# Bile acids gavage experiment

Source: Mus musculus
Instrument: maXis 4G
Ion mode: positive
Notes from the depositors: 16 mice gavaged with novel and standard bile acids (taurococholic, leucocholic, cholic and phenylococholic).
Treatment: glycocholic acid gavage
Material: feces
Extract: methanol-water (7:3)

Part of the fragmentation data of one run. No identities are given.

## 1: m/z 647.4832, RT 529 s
337.2289|100%, 338.2370|32%, 333.2323|17%, 647.4899|17%, 133.0864|11%, 264.2664|11%, 645.4843|11%, 135.0014|9%, 315.0177|9%, 237.1736|7%, 137.0611|7%, 645.4046|7%, 177.1162|7%, 250.1393|7%, 475.2892|6%, 197.0331|6%, 329.8032|6%, 337.1157|6%, 169.0882|6%, 644.4302|5%, 285.1434|5%, 447.3788|5%.

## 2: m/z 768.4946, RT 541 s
184.0715|100%, 768.4887|19%, 625.5118|10%, 191.1264|8%, 185.0726|8%, 133.0891|7%, 164.0101|6%, 167.9793|6%, 177.1116|6%, 729.4780|6%, 147.1050|4%, 119.0857|4%, 87.0441|3%, 341.2967|3%, 766.5339|3%, 235.1563|3%, 627.5387|3%, 328.2551|3%, 242.2068|3%, 263.1814|3%, 727.4765|3%, 219.1552|3%, 141.0554|3%, 104.1056|3%, 230.1338|3%, 120.9676|3%, 368.3560|3%, 195.0989|3%, 439.2825|3%, 186.0733|3%, 314.2734|3%, 131.1075|2%, 162.0005|2%, 628.5308|2%, 117.0474|2%, 145.0889|2%.

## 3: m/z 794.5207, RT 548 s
184.0703|100%, 794.5096|34%, 191.1264|19%, 147.0994|18%, 133.0859|15%, 185.0745|15%, 213.1134|14%, 140.0695|11%, 89.0576|11%, 143.1105|9%, 544.4945|9%, 177.1070|9%, 211.0849|8%, 178.1172|8%, 412.8152|8%, 666.4634|8%, 791.5831|8%, 182.1367|7%, 364.2072|7%, 129.0889|7%, 140.0934|7%, 159.1355|7%, 215.1233|7%, 223.9975|7%, 311.1926|7%, 469.3038|7%, 195.0976|7%, 252.1666|7%, 331.2117|7%, 651.5295|7%, 146.9833|6%, 200.9428|6%, 164.0105|6%, 208.1559|6%, 299.1989|6%, 199.0987|6%.

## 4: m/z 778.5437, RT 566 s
184.0715|100%, 133.0848|12%, 177.1114|12%, 191.1300|12%, 147.0994|11%, 205.1404|10%, 361.2725|9%, 721.4786|8%, 387.2897|8%, 131.0863|8%, 185.0755|8%, 597.4800|7%, 719.4459|6%, 778.5343|6%, 146.9862|5%, 87.0405|5%, 639.5546|5%, 447.2949|4%, 390.2776|4%, 187.1418|4%, 637.5566|4%, 235.1404|4%, 165.0976|4%, 575.5056|4%, 81.0677|4%, 390.2199|4%, 277.1930|4%, 177.1612|3%, 200.0927|3%, 108.0850|3%, 203.1376|3%, 733.4561|3%, 200.9558|3%, 360.2015|3%, 86.0940|3%, 157.1176|3%.

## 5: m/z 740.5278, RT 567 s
184.0722|100%, 603.5264|54%, 601.5160|21%, 133.0874|15%, 146.9813|14%, 147.1012|10%, 226.9452|9%, 191.1242|9%, 161.1147|7%, 177.1058|7%, 602.5164|7%, 306.2867|7%, 177.0915|7%, 135.1193|7%, 439.2369|7%, 557.4391|6%, 203.1602|6%, 355.2415|6%, 123.1210|5%, 137.0872|5%, 604.5299|5%, 235.1443|5%, 251.1899|5%, 295.1967|5%, 161.0979|5%, 97.1047|5%, 180.1029|5%, 307.1476|5%, 144.0697|5%, 265.2612|4%, 343.2124|4%, 557.4818|4%, 187.1104|4%, 255.1176|4%, 411.2016|4%, 169.0850|4%.

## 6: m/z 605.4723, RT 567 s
605.4716|100%, 307.2201|44%, 321.2397|31%, 200.9546|14%, 135.0071|12%, 308.2228|11%, 401.2214|8%, 321.1144|7%, 143.1017|7%, 298.9055|7%, 149.0910|7%, 125.0962|6%, 311.1398|6%, 322.2426|6%, 123.0777|6%, 350.1280|5%, 488.3722|5%.

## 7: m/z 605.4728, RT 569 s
605.4780|100%, 307.2239|24%, 321.2465|13%, 309.2280|5%, 149.1337|4%, 239.1790|4%, 322.2398|4%, 551.3502|3%, 109.1008|3%, 97.0615|3%, 177.1109|3%, 200.9482|3%, 436.1950|3%, 438.2884|3%, 528.4002|3%, 307.1483|3%, 135.0016|3%, 469.0797|3%, 253.1386|2%, 323.2329|2%, 433.3091|2%.

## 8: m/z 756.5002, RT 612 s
184.0735|100%, 205.1440|19%, 754.5157|17%, 559.5179|12%, 177.1110|10%, 185.0678|10%, 613.5485|9%, 528.3298|8%, 97.0669|7%, 173.1507|7%, 191.1311|7%, 131.0745|7%, 184.0389|7%, 362.9239|7%, 143.0976|7%, 457.2327|7%, 296.1987|7%, 253.0962|7%, 175.1330|6%, 235.1291|6%, 654.4395|6%, 83.0874|6%, 134.0901|6%, 208.1497|6%, 276.1701|6%, 315.1569|6%, 391.2789|6%, 304.9727|6%, 753.4893|6%, 754.4437|6%, 263.2401|6%, 393.2150|6%, 518.1729|6%, 133.0854|6%, 173.1146|6%, 227.9583|6%.

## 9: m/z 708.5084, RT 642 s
184.0711|100%, 551.3209|17%, 607.3891|11%, 495.2607|8%, 608.3918|7%, 185.0768|7%, 237.1046|6%, 125.0196|6%, 664.4535|6%, 184.0990|6%, 421.3629|6%, 418.2509|5%, 197.0530|5%, 87.0263|5%, 86.0971|5%, 177.0813|5%, 553.2927|5%, 151.1139|5%, 405.2232|5%, 439.2050|5%, 156.1147|5%, 294.9139|5%, 519.3301|5%, 193.0889|5%, 279.2362|5%, 561.3296|5%, 705.5576|5%, 706.3270|5%, 200.1405|4%, 233.1864|4%, 217.0284|4%, 223.0895|4%, 321.1285|4%, 403.2172|4%, 557.3624|4%, 706.5308|4%.

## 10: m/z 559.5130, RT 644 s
559.5098|100%, 557.4843|14%, 135.0005|13%, 158.9634|8%, 99.0403|8%, 149.0502|7%, 142.0988|7%, 310.9657|7%, 216.9170|7%, 135.1128|7%, 287.0151|6%, 467.2292|6%, 145.1026|6%, 557.4295|5%, 137.0591|5%, 111.0788|5%, 142.9386|5%, 176.0683|5%.

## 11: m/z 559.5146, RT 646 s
559.5102|100%, 158.9591|11%, 135.0032|11%, 101.0705|6%, 226.9499|6%, 408.2281|6%, 251.1176|5%, 123.0411|5%, 195.0603|5%, 349.2241|5%, 350.1483|5%, 134.0173|4%, 193.0767|4%, 315.0732|4%, 557.4833|4%, 176.0662|4%, 239.1216|4%, 226.0127|4%, 411.1581|4%, 134.9855|4%, 181.0664|4%, 245.0071|4%, 90.9789|4%, 162.9955|4%, 327.2968|4%, 269.1383|4%, 423.1879|4%, 473.4213|4%, 191.0675|4%.

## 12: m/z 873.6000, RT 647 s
804.5515|100%, 805.5515|55%, 186.1215|28%, 175.1324|21%, 806.5775|20%, 233.1780|19%, 389.2437|17%, 869.6986|17%, 253.1683|13%, 226.9463|12%, 87.0449|12%, 873.5910|12%, 216.9191|11%, 244.1644|11%, 622.4205|11%, 506.3421|10%, 133.0859|9%, 737.5303|9%, 621.4139|9%, 447.2925|8%, 155.0629|8%, 272.1714|8%, 177.1102|7%, 396.8882|7%, 450.2042|7%, 215.1075|6%, 270.9658|6%, 871.4249|6%, 221.1597|6%, 101.0990|6%, 275.1444|6%, 222.1416|6%, 360.2415|6%, 439.2623|6%, 449.1359|6%, 117.0899|6%.

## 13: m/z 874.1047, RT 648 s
804.5469|100%, 805.5507|43%, 806.5591|20%, 870.6788|18%, 621.4151|17%, 175.1341|16%, 226.9490|15%, 872.5190|11%, 737.4824|10%, 159.1390|9%, 389.2437|9%, 503.3341|9%, 134.0853|8%, 133.0810|8%, 363.0274|8%, 117.0908|8%, 276.1563|8%, 680.4585|8%, 192.1154|7%, 369.1865|7%, 795.5348|7%, 509.0316|7%, 215.1413|7%, 806.5090|7%, 503.3038|7%, 177.1140|7%, 186.1217|7%, 206.1337|7%, 307.1994|7%, 354.2401|7%, 313.1965|7%, 534.8877|7%, 804.4724|7%, 351.1794|7%, 668.8889|7%, 270.9776|7%.

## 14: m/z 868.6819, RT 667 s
868.6887|100%, 226.9503|17%, 158.9638|14%, 804.5537|14%, 146.9830|11%, 255.1154|11%, 745.4679|7%, 621.4780|7%, 398.2651|7%, 225.1896|6%, 253.0463|6%, 184.0713|6%, 339.1781|6%, 295.0791|6%, 454.2247|6%, 730.5059|6%, 133.0836|6%, 294.9239|6%, 515.1602|6%, 381.1890|5%, 413.9477|5%, 728.4908|5%, 176.0662|5%, 189.1223|5%, 377.2046|5%.

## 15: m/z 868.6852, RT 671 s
868.6851|100%, 804.5485|20%, 226.9530|10%, 745.4754|9%, 158.9620|9%, 133.0856|6%, 621.5009|6%, 137.1037|6%, 146.9831|5%, 249.1477|5%, 805.5617|5%, 663.6196|5%, 825.5504|5%, 90.0648|4%, 241.0779|4%, 511.3250|4%, 540.2554|4%, 199.1455|4%, 175.0445|4%, 317.1946|4%, 177.1116|4%, 263.1138|4%, 315.1628|4%, 131.1044|4%, 203.1702|4%, 279.1223|4%, 494.3607|4%, 533.9709|4%, 729.6413|4%, 221.1477|4%, 463.1806|4%, 813.6353|4%, 175.0015|4%, 565.9981|4%, 662.6306|4%, 744.9066|4%.

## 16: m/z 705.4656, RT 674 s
637.4789|100%, 638.4826|48%, 184.0716|39%, 639.4943|12%, 495.2614|11%, 301.2156|8%, 607.3848|6%, 179.0664|6%, 552.3313|6%, 226.9470|6%, 235.1311|6%, 249.1180|5%, 379.1636|5%, 223.0950|5%, 437.1892|5%, 123.0408|4%, 468.0146|4%, 253.1360|4%, 417.2959|4%, 364.9793|4%, 365.8947|4%, 370.2091|4%.

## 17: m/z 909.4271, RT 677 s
226.9504|100%, 158.9634|23%, 638.4833|11%, 430.9008|8%, 294.9419|7%, 227.9666|7%, 681.4950|7%, 299.0642|6%, 357.0663|6%, 291.1999|5%, 491.1732|5%, 351.1625|5%, 451.2701|5%, 298.9719|5%, 574.2769|5%.

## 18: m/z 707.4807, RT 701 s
639.4942|100%, 184.0727|40%, 640.4957|34%, 607.3945|14%, 641.5137|10%, 226.9507|9%, 495.2609|7%, 639.4031|6%, 551.3251|6%, 663.4659|5%, 123.0401|5%, 642.5098|5%, 365.1562|4%, 90.9784|4%, 664.4417|4%, 263.1224|4%, 399.2548|4%, 99.0475|4%, 185.0753|4%, 329.2167|4%, 230.9858|4%, 311.2001|4%, 137.0657|4%, 393.2076|4%, 146.1046|3%, 609.4051|3%, 163.0716|3%, 139.0689|3%, 411.1939|3%, 552.3343|3%, 707.4728|3%, 193.0819|3%, 205.0442|3%, 213.0421|3%, 431.2350|3%, 463.3902|3%.

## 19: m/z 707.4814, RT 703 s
639.4971|100%, 184.0742|35%, 640.4963|28%, 551.3321|9%, 226.9492|9%, 641.5015|7%, 607.3826|6%, 381.1893|5%, 311.1135|5%, 90.9814|5%, 495.2591|5%, 200.9535|5%, 181.0800|5%, 325.2080|5%, 255.1549|4%, 639.4122|4%, 184.0464|4%, 176.0215|4%, 87.0471|4%, 251.1283|4%, 395.2097|4%, 351.1782|4%, 277.1255|4%, 295.1663|4%, 227.0423|3%, 621.4279|3%, 449.2718|3%, 207.0689|3%, 219.0624|3%, 329.1773|3%, 365.1789|3%, 553.3254|3%, 441.1526|3%, 640.4366|3%, 179.0778|3%, 181.0491|3%.

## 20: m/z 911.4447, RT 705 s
226.9512|100%, 158.9638|13%, 294.9405|12%, 269.1392|8%, 298.9962|8%, 179.0971|7%, 408.9392|6%, 177.1103|6%, 539.3451|6%, 237.1068|6%, 753.1528|6%, 319.1436|6%, 293.1269|6%, 133.0853|5%, 181.0767|5%, 741.5688|5%, 161.0188|5%, 362.9343|5%, 137.0563|5%.

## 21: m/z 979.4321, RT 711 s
226.9501|100%, 362.9199|12%, 158.9628|11%, 292.9747|5%, 294.9380|5%, 547.2713|5%, 227.9541|5%, 311.1334|4%, 676.2788|4%, 365.0798|4%, 557.2954|4%, 685.6041|4%, 336.3373|4%, 359.0486|4%.

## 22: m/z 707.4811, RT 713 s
639.4952|100%, 640.4995|45%, 641.5024|12%, 184.0721|9%, 359.2553|6%, 337.2684|5%, 607.3858|2%, 551.3088|2%, 185.0759|2%, 455.2823|1%, 608.4013|1%, 679.4528|1%, 273.1688|1%, 663.4633|1%, 522.3247|1%, 143.0935|1%, 156.0792|1%, 304.2322|1%, 640.3586|1%, 361.2578|1%, 211.0914|1%, 329.0460|1%, 707.4789|1%, 90.9784|1%, 607.4380|1%, 219.0997|1%, 637.5483|1%.

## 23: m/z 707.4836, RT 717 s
639.4973|100%, 640.5070|41%, 607.3880|40%, 663.4579|35%, 184.0707|32%, 495.2645|32%, 551.3293|29%, 552.3240|22%, 608.3931|20%, 641.5040|12%, 664.4539|12%, 496.2740|8%, 337.2660|8%, 303.2245|7%, 665.4473|6%, 357.2312|5%, 186.1165|5%, 351.1789|5%, 311.1396|5%, 663.3877|4%, 439.1999|4%, 226.9568|4%, 360.2672|4%, 553.3558|4%, 705.3136|4%, 367.2082|4%, 439.1635|4%, 176.0728|4%, 263.1220|4%, 359.2553|4%, 365.1458|4%, 369.2226|4%, 121.0540|4%, 551.0122|4%, 502.9660|3%, 272.9128|3%.

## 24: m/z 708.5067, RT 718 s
551.3282|100%, 639.4984|76%, 607.3928|67%, 663.4493|60%, 495.2637|50%, 640.4999|41%, 664.4567|30%, 552.3276|28%, 608.3962|26%, 184.0719|22%, 496.2637|21%, 641.5048|16%, 439.1977|8%, 553.3282|8%, 609.3983|7%, 237.1103|7%, 665.4626|6%, 551.2389|4%, 185.0744|4%, 610.4210|4%, 552.2624|4%, 303.2229|3%, 295.1599|3%, 193.0805|3%, 289.1619|3%, 298.9823|3%, 303.2531|3%, 307.1165|3%, 706.5287|3%, 238.0952|3%, 127.0372|3%, 639.4130|3%, 179.0779|3%, 319.0771|3%, 162.9987|3%, 329.1429|2%.

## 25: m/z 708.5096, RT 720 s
607.3900|100%, 551.3275|93%, 663.4545|71%, 495.2622|62%, 608.3917|43%, 664.4550|39%, 552.3326|38%, 639.4951|38%, 496.2676|19%, 640.5058|17%, 184.0735|15%, 609.3950|11%, 665.4580|8%, 553.3520|7%, 497.2755|6%, 439.2053|6%, 337.2814|4%, 641.5111|4%, 133.0898|3%, 610.3965|3%, 357.2436|2%, 437.2540|2%, 265.1440|2%, 324.0074|2%, 666.4706|2%, 367.1693|2%, 336.2117|2%, 86.0999|2%, 90.9777|2%, 639.4139|2%, 181.0858|2%, 261.0546|2%, 663.5864|2%, 708.5141|2%, 133.0450|2%, 298.9693|2%.

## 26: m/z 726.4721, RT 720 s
685.4356|100%, 686.4371|46%, 687.4393|13%, 703.4457|2%, 146.9803|2%, 688.4439|1%.

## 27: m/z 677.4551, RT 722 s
663.4536|100%, 607.3891|43%, 664.4549|26%, 551.3248|16%, 608.4073|11%, 197.1109|7%, 226.9519|4%, 495.2569|4%, 552.3334|3%, 665.4774|3%, 180.1138|3%, 327.1319|3%, 406.9039|3%, 502.3220|3%, 663.3787|3%, 355.1518|3%, 233.1430|3%, 308.1567|3%, 98.0711|2%, 613.4983|2%, 277.1311|2%.

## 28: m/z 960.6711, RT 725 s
295.1487|100%, 226.9510|34%, 294.9339|26%, 297.1328|21%, 296.1540|19%, 298.9668|15%, 421.2224|11%, 293.1641|10%, 297.1756|8%, 686.4337|8%, 296.1218|7%, 685.4214|7%, 175.1262|7%, 293.1299|6%, 301.0168|6%, 370.2051|6%, 159.1241|6%, 756.6476|6%, 299.1167|5%, 312.0463|5%, 639.4806|5%, 187.0374|5%.

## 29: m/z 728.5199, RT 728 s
685.4346|100%, 686.4345|49%, 687.4371|13%, 146.9824|3%, 523.4764|2%, 688.4413|2%, 704.4529|2%, 703.4457|2%, 367.1680|1%, 669.4475|1%, 726.4517|1%, 199.1445|1%, 231.0530|1%, 119.0074|1%, 179.0705|1%, 235.1290|1%, 319.1508|1%, 156.9956|1%, 685.2747|1%, 728.5129|1%, 483.1125|1%.

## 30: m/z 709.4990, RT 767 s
641.5079|100%, 642.5116|47%, 551.3256|20%, 184.0739|15%, 607.3945|11%, 643.5208|10%, 495.2705|7%, 663.4524|7%, 608.3891|6%, 351.1812|4%, 571.2605|4%, 137.0563|4%, 181.0826|4%, 305.2484|4%, 123.0405|4%, 294.1407|4%, 251.1192|4%, 338.1876|4%, 95.0480|4%, 641.4226|4%, 335.1805|3%, 360.2352|3%, 245.1747|3%, 83.0905|3%, 664.4789|3%, 339.2862|3%, 143.0448|3%, 172.0381|3%, 249.1100|3%, 259.1297|3%, 641.2194|3%, 456.1815|3%, 496.2703|3%, 503.2079|3%, 359.2632|3%, 369.1918|3%.

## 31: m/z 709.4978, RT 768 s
641.5073|100%, 642.5142|45%, 184.0712|27%, 607.3900|14%, 551.3222|10%, 643.5179|9%, 552.3301|8%, 361.2729|8%, 135.0012|7%, 608.3925|6%, 337.2739|6%, 339.2917|5%, 359.2418|5%, 185.0911|5%, 642.4465|5%, 90.9782|4%, 496.2633|4%, 158.9574|4%, 219.1740|4%, 421.2379|4%, 137.0596|4%, 239.0841|4%, 303.2267|4%, 193.0808|4%, 664.4501|4%, 551.2782|4%, 181.0822|3%, 665.4582|3%, 159.0674|3%, 349.2174|3%, 437.2028|3%, 254.1017|3%, 379.1657|3%, 139.0844|3%, 251.1147|3%, 134.0169|3%.

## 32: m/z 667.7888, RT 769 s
226.9521|100%, 311.2927|87%, 598.4822|81%, 251.1232|76%, 597.4885|73%, 447.2912|72%, 389.2545|63%, 139.0725|62%, 193.1207|62%, 273.0440|58%, 409.0431|58%, 237.1035|57%, 413.3002|56%, 410.2642|53%, 234.1836|52%, 426.1492|51%, 665.3066|50%, 157.1279|49%, 195.1318|49%, 351.1419|48%, 403.1671|45%, 197.1113|45%, 385.1222|45%, 228.9749|44%.

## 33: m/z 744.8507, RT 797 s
200.9510|100%, 336.9253|31%, 184.0727|17%, 404.9081|16%, 472.9069|15%, 226.9443|15%, 158.9618|9%, 164.0074|5%, 228.9521|5%, 81.0724|4%, 703.4697|4%, 344.8769|4%, 662.1741|4%, 340.9356|4%, 603.5363|4%, 728.7916|4%, 111.1195|4%, 588.8375|4%, 177.1110|4%, 216.9336|4%, 358.0121|3%, 405.9272|3%, 416.8715|3%.

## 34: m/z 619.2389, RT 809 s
540.0003|100%, 148.0034|59%, 415.9663|35%, 502.2637|33%, 395.2529|31%, 484.2458|28%, 477.9883|23%, 393.9798|18%, 536.2422|16%, 521.2609|14%, 558.0157|14%, 475.9907|14%, 394.2367|13%, 538.2645|12%, 503.2546|12%, 520.2599|12%, 391.9593|12%, 290.0037|11%, 537.2574|11%, 485.2498|10%, 351.9525|10%, 486.2634|9%, 248.9847|9%, 283.2038|9%, 522.2563|8%, 463.2678|8%, 183.9476|8%, 519.9901|8%, 558.9933|8%, 435.9797|8%, 396.2478|7%, 503.0691|7%, 125.9858|7%, 519.2536|7%, 451.8777|7%, 457.9760|7%.

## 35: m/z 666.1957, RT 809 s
622.0269|100%, 623.0332|18%, 552.2048|14%, 551.1994|14%, 533.1796|11%, 550.1769|6%, 534.1892|6%, 621.9662|5%, 543.2684|5%, 409.2625|5%, 536.2588|5%, 572.1589|5%, 269.9565|4%, 486.5262|4%, 520.1594|4%, 540.0199|4%.

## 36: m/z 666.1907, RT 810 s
622.0252|100%, 551.1981|22%, 623.0305|16%, 552.2040|11%, 515.1785|8%, 543.2554|6%, 533.2009|6%, 621.9391|5%, 211.0855|5%, 535.1883|4%, 502.7586|4%, 516.2119|4%, 544.2473|4%, 549.2295|4%, 553.1896|4%, 570.2128|3%, 134.9984|3%.

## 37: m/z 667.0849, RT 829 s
622.0297|100%, 623.0313|18%, 540.0109|11%, 624.0250|3%, 533.1904|2%, 301.8230|2%, 165.0616|2%, 621.9166|2%, 529.7991|2%, 391.3442|2%, 533.1588|2%.
